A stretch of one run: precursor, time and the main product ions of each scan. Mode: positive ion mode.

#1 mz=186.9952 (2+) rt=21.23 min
67.0543 : 38, 83.0855 : 192,
88.0215 : 633, 104.9923 : 999,
109.1012 : 54, 142.0686 : 32

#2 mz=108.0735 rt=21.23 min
63.9989 : 113, 90.0631 : 999,
93.0572 : 165, 96.9910 : 141

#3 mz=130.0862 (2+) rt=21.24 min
86.0059 : 233, 88.0757 : 93,
89.0597 : 999, 130.0865 : 76

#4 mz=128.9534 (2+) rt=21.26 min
55.0545 : 32, 59.9304 : 19,
62.9819 : 216, 68.9971 : 10,
69.0699 : 25, 71.0492 : 5,
83.0491 : 7, 83.0854 : 21,
101.0598 : 5, 118.9675 : 22,
128.9535 : 999

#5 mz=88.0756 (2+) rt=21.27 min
56.0497 : 6, 60.0446 : 28,
70.0652 : 225, 72.9981 : 31,
88.0757 : 999

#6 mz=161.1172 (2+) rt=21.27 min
50.7246 : 72, 57.0702 : 141,
59.0494 : 81, 87.0441 : 999,
96.0591 : 61, 102.5300 : 68,
105.0697 : 112, 118.9675 : 286,
119.0856 : 115, 119.9677 : 366,
119.9713 : 102, 124.7098 : 76,
133.0647 : 100, 133.1013 : 99,
141.2384 : 66, 142.8331 : 83,
143.5164 : 64, 154.9647 : 115,
155.9648 : 288, 167.3525 : 75,
169.9709 : 74, 173.7944 : 74

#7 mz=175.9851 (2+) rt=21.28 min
75.9454 : 28, 98.9614 : 23,
116.9719 : 999, 118.0863 : 32,
131.9954 : 329, 133.9746 : 199,
134.9588 : 94, 146.2192 : 22,
151.9851 : 93, 152.9693 : 306,
157.9748 : 95, 175.9854 : 461

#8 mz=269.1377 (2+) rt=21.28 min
57.0702 : 83, 68.9971 : 20,
104.9923 : 999, 111.0077 : 89,
139.0026 : 520, 157.0132 : 188

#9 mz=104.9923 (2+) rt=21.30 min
52.0794 : 449, 55.0398 : 394,
57.9801 : 413, 58.4336 : 410,
60.6674 : 470, 81.6184 : 493,
82.3447 : 568, 87.0439 : 550,
90.5326 : 519, 91.6211 : 999,
121.4920 : 501

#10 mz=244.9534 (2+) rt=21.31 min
80.9479 : 999, 104.9923 : 440,
105.0699 : 23, 119.0856 : 26,
145.1013 : 21, 157.1013 : 67,
161.0962 : 56, 171.1171 : 60,
175.1117 : 53, 185.1326 : 52,
189.1275 : 45, 203.1427 : 21,
227.1429 : 24

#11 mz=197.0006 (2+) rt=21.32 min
50.6141 : 36, 59.1264 : 35,
70.9580 : 83, 71.0492 : 42,
80.9479 : 365, 81.0699 : 55,
91.0543 : 43, 91.6223 : 37,
95.0854 : 79, 100.6638 : 34,
109.1012 : 44, 111.9845 : 750,
119.0856 : 47, 129.9952 : 212,
132.1905 : 33, 132.9583 : 609,
133.1014 : 67, 137.0963 : 64,
149.9723 : 41, 150.9689 : 999,
155.9743 : 877, 173.9849 : 670

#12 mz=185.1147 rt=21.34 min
89.1182 : 12, 107.0854 : 14,
109.1012 : 20, 121.0121 : 11,
123.1170 : 13, 126.1105 : 14,
126.8679 : 11, 129.0182 : 25,
137.9863 : 14, 167.1067 : 16,
185.1149 : 999

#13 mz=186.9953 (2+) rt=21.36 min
55.0545 : 24, 67.0543 : 43,
83.0855 : 219, 88.0215 : 999,
95.0855 : 21, 104.9923 : 848,
105.0481 : 61, 109.0648 : 21,
109.1012 : 71

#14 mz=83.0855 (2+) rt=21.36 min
53.0026 : 29, 53.0389 : 43,
55.0546 : 999, 83.0855 : 86

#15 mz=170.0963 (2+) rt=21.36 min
59.0607 : 29, 68.0496 : 30,
70.0652 : 57, 92.0495 : 73,
93.0573 : 57, 111.0917 : 477,
112.0756 : 13, 170.0965 : 999

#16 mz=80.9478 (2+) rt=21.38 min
50.0356 : 43, 52.0580 : 43,
52.9056 : 47, 53.0389 : 252,
54.1964 : 46, 63.1645 : 47,
64.1983 : 66, 70.3844 : 48,
71.1611 : 49, 71.4857 : 58,
79.0543 : 999, 80.9479 : 838,
93.9662 : 58

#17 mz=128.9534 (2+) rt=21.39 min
55.0545 : 19, 59.9304 : 20,
62.9819 : 220, 68.9971 : 7,
69.0700 : 20, 71.0492 : 6,
83.0492 : 6, 83.0855 : 10,
88.0758 : 5, 111.0917 : 9,
118.9674 : 25, 128.9535 : 999

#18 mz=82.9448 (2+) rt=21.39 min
53.0025 : 32, 53.0390 : 26,
55.0546 : 999, 82.9449 : 27

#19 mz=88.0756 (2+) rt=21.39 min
56.0497 : 15, 60.0447 : 30,
70.0652 : 229, 72.9981 : 36,
88.0757 : 999

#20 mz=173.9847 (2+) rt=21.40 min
57.1864 : 54, 60.0559 : 63,
70.0652 : 132, 70.9581 : 51,
90.9478 : 65, 111.9845 : 488,
115.0866 : 74, 129.1021 : 73,
129.9953 : 294, 131.9742 : 880,
132.0809 : 288, 132.9583 : 818,
141.5573 : 57, 147.4497 : 51,
149.9848 : 460, 150.9689 : 999,
155.9743 : 484, 157.1084 : 116,
159.1045 : 114, 173.9851 : 377,
191.7909 : 62, 191.9964 : 94

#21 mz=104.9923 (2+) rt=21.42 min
57.8987 : 486, 60.6506 : 462,
62.2095 : 473, 71.0432 : 450,
71.2712 : 586, 72.3735 : 486,
81.0201 : 497, 87.0441 : 999,
95.0490 : 599, 104.9924 : 698

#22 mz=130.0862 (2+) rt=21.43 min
86.0059 : 275, 88.0756 : 95,
89.0597 : 999, 91.6222 : 27,
112.0756 : 33, 130.0862 : 68

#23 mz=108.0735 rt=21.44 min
63.0443 : 147, 90.0631 : 999

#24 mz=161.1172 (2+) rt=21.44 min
57.0701 : 90, 58.4294 : 51,
59.0494 : 92, 59.8507 : 60,
75.4692 : 57, 87.0441 : 999,
105.0700 : 56, 105.1732 : 53,
105.2710 : 58, 115.7331 : 75,
118.9675 : 273, 119.0857 : 141,
119.9675 : 481, 119.9714 : 138,
121.7630 : 55, 133.0650 : 107,
133.1011 : 60, 136.3701 : 70,
143.6461 : 58, 151.2691 : 71,
155.9645 : 84, 159.0987 : 58

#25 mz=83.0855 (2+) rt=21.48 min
53.0025 : 23, 53.0390 : 27,
55.0546 : 999, 83.0855 : 69

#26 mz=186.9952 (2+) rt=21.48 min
55.0545 : 22, 67.0543 : 52,
83.0855 : 245, 88.0215 : 999,
104.9923 : 685, 109.1013 : 98,
142.0686 : 42, 145.1012 : 20

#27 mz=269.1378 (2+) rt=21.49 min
104.9923 : 999, 139.0026 : 63,
157.0132 : 23

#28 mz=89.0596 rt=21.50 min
58.0290 : 62, 66.9761 : 23,
72.0444 : 175, 78.9498 : 23,
89.0597 : 999

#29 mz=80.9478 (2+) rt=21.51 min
51.9773 : 100, 52.7295 : 115,
54.0341 : 146, 54.4546 : 102,
57.7716 : 91, 57.9354 : 99,
66.8900 : 101, 78.7274 : 127,
79.0542 : 782, 80.9479 : 999,
83.8522 : 105, 91.6219 : 140,
93.2325 : 113

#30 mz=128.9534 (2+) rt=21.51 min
55.0545 : 29, 59.0494 : 5,
59.9304 : 33, 62.9819 : 241,
68.9971 : 7, 69.0700 : 6,
83.0855 : 10, 106.4496 : 5,
111.0919 : 7, 112.1121 : 9,
118.9673 : 26, 128.9535 : 999,
144.5903 : 5

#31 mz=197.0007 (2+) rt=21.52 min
57.0701 : 47, 62.9818 : 40,
70.9579 : 87, 80.0691 : 37,
80.9479 : 727, 83.0855 : 38,
95.0857 : 61, 109.1011 : 44,
111.9844 : 730, 117.9697 : 42,
119.0856 : 80, 129.9951 : 300,
132.9583 : 702, 133.1013 : 40,
137.0963 : 78, 137.1324 : 40,
149.9720 : 47, 150.9689 : 999,
155.9743 : 748, 168.5314 : 41,
171.1968 : 36, 173.9848 : 972

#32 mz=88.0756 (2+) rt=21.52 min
56.0498 : 16, 60.0446 : 26,
70.0652 : 238, 72.9981 : 41,
88.0757 : 999

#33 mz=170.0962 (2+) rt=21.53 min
59.0606 : 28, 68.0495 : 28,
70.0652 : 71, 92.0494 : 71,
93.0573 : 66, 111.0917 : 475,
112.0756 : 17, 170.0964 : 999

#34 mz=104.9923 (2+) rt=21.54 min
58.9985 : 638, 59.6633 : 549,
61.0287 : 659, 72.8329 : 629,
87.0440 : 999, 90.2051 : 706,
95.2822 : 604

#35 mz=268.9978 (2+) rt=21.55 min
53.1101 : 21, 57.0701 : 127,
63.6178 : 20, 64.9688 : 21,
68.9972 : 48, 71.4956 : 20,
81.0699 : 24, 82.1808 : 21,
97.6427 : 22, 102.5826 : 20,
104.9923 : 999, 111.0077 : 158,
139.0027 : 935, 145.3571 : 25,
157.0132 : 282, 176.6817 : 27,
197.6217 : 25, 198.3415 : 23,
228.5348 : 23, 251.1793 : 26,
286.4684 : 28

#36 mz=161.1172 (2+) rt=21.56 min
55.0546 : 58, 57.0702 : 142,
61.6289 : 47, 72.0106 : 60,
87.0440 : 999, 96.4321 : 53,
96.9517 : 54, 105.0700 : 94,
115.0244 : 61, 118.9674 : 351,
118.9713 : 52, 119.0855 : 142,
119.9673 : 488, 119.9713 : 128,
133.0651 : 121, 133.1008 : 59,
134.1227 : 56, 146.4297 : 57,
152.3208 : 57, 154.9648 : 72,
155.9651 : 72, 173.3205 : 60

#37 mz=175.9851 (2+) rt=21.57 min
57.9351 : 36, 93.9559 : 27,
98.9613 : 22, 116.9719 : 999,
118.0864 : 66, 131.9955 : 304,
133.9747 : 189, 134.9585 : 135,
134.9827 : 23, 151.9854 : 82,
152.9692 : 377, 157.9748 : 141,
170.9801 : 26, 175.9853 : 498

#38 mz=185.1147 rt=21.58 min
55.0545 : 5, 93.0699 : 6,
97.1012 : 5, 107.0853 : 8,
157.1013 : 7, 185.1148 : 999

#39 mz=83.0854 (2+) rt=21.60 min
53.0026 : 30, 53.0390 : 33,
55.0546 : 999, 83.0855 : 92

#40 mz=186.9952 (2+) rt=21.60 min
83.0855 : 172, 88.0215 : 719,
104.9923 : 999, 105.0482 : 43,
109.1011 : 64

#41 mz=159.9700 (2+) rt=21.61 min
59.9305 : 64, 77.9407 : 46,
95.9514 : 65, 100.9567 : 35,
118.9674 : 999, 133.9908 : 102,
136.9542 : 108, 154.9646 : 418,
172.9753 : 52, 177.9807 : 50

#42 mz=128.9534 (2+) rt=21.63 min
55.0545 : 20, 59.9304 : 25,
62.9819 : 234, 68.9971 : 7,
69.0699 : 15, 71.0491 : 5,
83.0855 : 17, 111.0804 : 7,
111.0916 : 9, 112.1120 : 10,
118.9675 : 26, 128.9535 : 999

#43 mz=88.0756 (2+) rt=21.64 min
56.0497 : 12, 60.0446 : 21,
70.0652 : 236, 72.9981 : 35,
88.0757 : 999

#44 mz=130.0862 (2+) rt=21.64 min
86.0059 : 204, 88.0757 : 70,
89.0597 : 999, 112.0758 : 22,
130.0864 : 74

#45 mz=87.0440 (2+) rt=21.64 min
51.6632 : 13, 52.8652 : 18,
53.9126 : 16, 54.9826 : 17,
59.0494 : 183, 60.1473 : 18,
69.0336 : 26, 70.0651 : 48,
72.9370 : 22, 81.7082 : 16,
87.0441 : 999, 91.6216 : 74

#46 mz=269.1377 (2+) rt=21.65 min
57.0702 : 49, 104.9923 : 999,
111.0077 : 49, 139.0026 : 269,
157.0131 : 105

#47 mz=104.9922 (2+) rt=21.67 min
61.0286 : 217, 67.9940 : 212,
69.3399 : 187, 69.4312 : 182,
87.0441 : 999, 91.6225 : 685,
94.6509 : 218, 95.0491 : 299,
104.9923 : 413, 113.0075 : 202,
122.8017 : 243

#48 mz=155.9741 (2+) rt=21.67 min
70.9579 : 301, 72.9372 : 90,
88.9684 : 127, 90.9477 : 53,
111.9844 : 403, 114.9476 : 41,
129.9951 : 114, 132.9583 : 994,
150.9689 : 999, 155.9742 : 76,
168.9794 : 31, 173.9848 : 56

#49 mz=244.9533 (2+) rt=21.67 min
80.9479 : 999, 104.9923 : 463,
161.0962 : 23, 171.1168 : 21,
175.1119 : 22, 185.1325 : 22,
189.1275 : 25, 227.1430 : 21

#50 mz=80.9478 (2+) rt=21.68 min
53.0389 : 79, 54.0341 : 52,
59.5172 : 43, 67.2490 : 45,
68.3303 : 49, 73.5914 : 40,
76.3861 : 48, 79.0543 : 782,
80.9478 : 999, 83.4413 : 54,
83.9473 : 42, 84.3059 : 44,
90.9321 : 46, 91.6206 : 106,
91.6233 : 106, 91.9995 : 49,
94.1088 : 49, 94.2272 : 47,
95.0052 : 43, 97.8565 : 47

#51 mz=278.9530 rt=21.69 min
57.0701 : 38, 80.9479 : 199,
104.9923 : 999, 149.0234 : 176,
178.9851 : 42, 181.0003 : 42

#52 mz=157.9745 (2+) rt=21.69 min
57.9351 : 61, 75.9453 : 47,
93.9559 : 53, 98.9612 : 44,
116.9719 : 999, 131.9954 : 93,
134.9587 : 109, 152.9693 : 379,
170.9798 : 53, 175.9852 : 49

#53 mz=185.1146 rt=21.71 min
69.0939 : 9, 75.0852 : 9,
85.9901 : 10, 109.1012 : 15,
152.8926 : 11, 162.9068 : 9,
163.1336 : 11, 166.8189 : 11,
185.1149 : 999

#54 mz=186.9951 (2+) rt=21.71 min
83.0855 : 21, 88.0215 : 91,
104.9923 : 999

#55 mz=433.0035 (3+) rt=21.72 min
104.9924 : 999, 128.9535 : 24,
140.9037 : 23, 149.0234 : 127,
186.9955 : 673, 198.8623 : 34,
268.9983 : 31

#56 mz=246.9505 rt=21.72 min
80.9478 : 33, 82.9449 : 999,
104.9923 : 488

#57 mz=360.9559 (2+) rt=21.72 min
80.9478 : 67, 104.9923 : 999,
129.0182 : 333, 157.0132 : 22,
185.0810 : 48

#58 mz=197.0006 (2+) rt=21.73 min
70.9579 : 173, 80.9479 : 916,
88.9684 : 55, 111.9844 : 772,
114.9478 : 33, 129.9950 : 246,
132.9583 : 661, 137.0959 : 30,
150.9689 : 999, 155.9742 : 967,
173.9849 : 926

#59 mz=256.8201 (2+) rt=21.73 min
80.9479 : 999, 82.9449 : 399,
138.9066 : 27, 161.0961 : 30,
169.1012 : 34, 173.0963 : 24,
183.1168 : 42, 187.1117 : 24,
197.1323 : 34, 239.1794 : 83

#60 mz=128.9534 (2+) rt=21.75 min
55.0545 : 25, 59.9304 : 28,
62.9819 : 236, 69.0700 : 22,
83.0855 : 24, 88.0757 : 6,
91.6207 : 17, 91.6236 : 10,
111.0918 : 6, 112.1122 : 7,
118.9674 : 32, 127.4385 : 5,
128.9535 : 999

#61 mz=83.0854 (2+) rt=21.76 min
53.0026 : 22, 53.0389 : 28,
55.0546 : 999, 83.0855 : 89

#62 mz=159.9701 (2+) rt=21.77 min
59.9305 : 64, 77.9408 : 47,
95.9513 : 59, 100.9566 : 26,
118.9674 : 999, 133.9909 : 87,
136.9541 : 82, 154.9647 : 381,
172.9753 : 46, 177.9805 : 36

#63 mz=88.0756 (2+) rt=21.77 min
56.0498 : 14, 60.0447 : 21,
70.0652 : 237, 72.9981 : 28,
88.0757 : 999

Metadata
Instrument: Thermo Exactive Plus Orbitrap
Run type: blank
Method: HILIC, positive mode
Title: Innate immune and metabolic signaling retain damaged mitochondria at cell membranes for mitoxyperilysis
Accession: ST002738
